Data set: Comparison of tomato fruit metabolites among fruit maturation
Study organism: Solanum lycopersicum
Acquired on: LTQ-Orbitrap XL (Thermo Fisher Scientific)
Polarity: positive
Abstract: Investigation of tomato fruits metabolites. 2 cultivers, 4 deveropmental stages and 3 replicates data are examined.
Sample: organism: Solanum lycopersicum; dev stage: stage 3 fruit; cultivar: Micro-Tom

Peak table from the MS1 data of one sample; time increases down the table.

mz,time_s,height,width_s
372.978,43,8.5e4,5
100.024,43,8.3e4,6
402.937,43,7.9e4,5
189.705,43,6.6e4,8
198.381,43,5.9e4,9
577.674,43,5.4e4,9
218.984,44,4.2e5,6
202.971,44,4.1e5,6
216.072,44,4.0e5,6
145.017,44,3.6e5,6
183.963,44,3.6e5,5
184.960,44,3.3e5,6
188.077,44,2.9e5,7
211.093,44,2.6e5,5
227.984,44,2.6e5,6
327.430,44,2.5e5,6
216.951,44,2.5e5,5
199.156,44,2.3e5,10
143.997,44,1.9e5,6
187.082,44,1.8e5,6
160.993,44,1.7e5,5
189.739,44,1.6e5,9
189.731,44,1.5e5,7
189.743,44,1.5e5,11
102.970,44,1.4e5,6
189.727,44,1.4e5,9
189.735,44,1.4e5,9
192.062,44,1.4e5,6
174.025,44,1.4e5,6
189.719,44,1.3e5,9
189.747,44,1.3e5,11
142.071,44,1.3e5,6
116.034,44,1.3e5,6
189.751,44,1.3e5,7
189.754,44,1.3e5,8
189.758,44,1.2e5,7
189.762,44,1.2e5,7
307.990,44,1.2e5,5
189.723,44,1.1e5,9
472.244,44,1.1e5,6
140.962,44,1.1e5,6
254.942,44,1.1e5,6
189.715,44,1.0e5,11
189.771,44,9.7e4,7
189.712,44,9.6e4,7
189.766,44,9.5e4,7
189.709,44,9.3e4,7
213.018,44,8.9e4,6
191.023,44,8.8e4,5
346.955,44,8.0e4,6
198.372,44,8.0e4,10
300.024,44,7.9e4,5
198.378,44,7.8e4,13
173.626,44,7.5e4,5
577.600,44,7.3e4,8
181.988,44,6.9e4,6
680.032,44,6.3e4,7
199.173,44,6.2e4,5
189.774,44,6.1e4,5
577.792,44,5.4e4,8
199.237,44,4.7e4,10
189.778,44,4.6e4,8
218.069,44,4.5e4,5
112.087,45,3.6e5,7
130.086,45,2.0e5,4
102.536,45,1.1e5,6
203.223,46,2.0e5,12
577.905,46,4.9e4,5
394.981,48,1.8e5,4
234.181,48,1.5e5,7
222.029,49,3.7e5,6
796.618,49,8.6e4,10
249.046,50,4.2e5,6
188.176,50,2.7e5,4
386.950,50,1.9e5,8
429.240,50,8.9e4,9
171.016,50,5.1e4,11
265.112,51,4.0e5,5
296.066,51,3.2e5,6
266.160,51,2.0e5,5
167.022,51,1.9e5,5
279.048,51,1.7e5,18
399.090,51,1.4e5,5
175.119,51,1.2e5,7
246.181,51,6.0e4,5
198.374,51,5.8e4,28
399.144,53,3.2e5,5
323.074,53,2.4e5,3
201.016,53,2.2e5,8
179.129,53,2.1e5,5
122.537,53,1.8e5,9
131.542,53,5.2e4,8
351.069,54,3.6e5,8
260.053,54,2.7e5,5
266.123,54,2.5e5,5
307.043,54,2.0e5,14
258.109,54,1.9e5,5
263.016,54,1.7e5,3
707.221,54,1.7e5,5
293.063,54,1.6e5,6
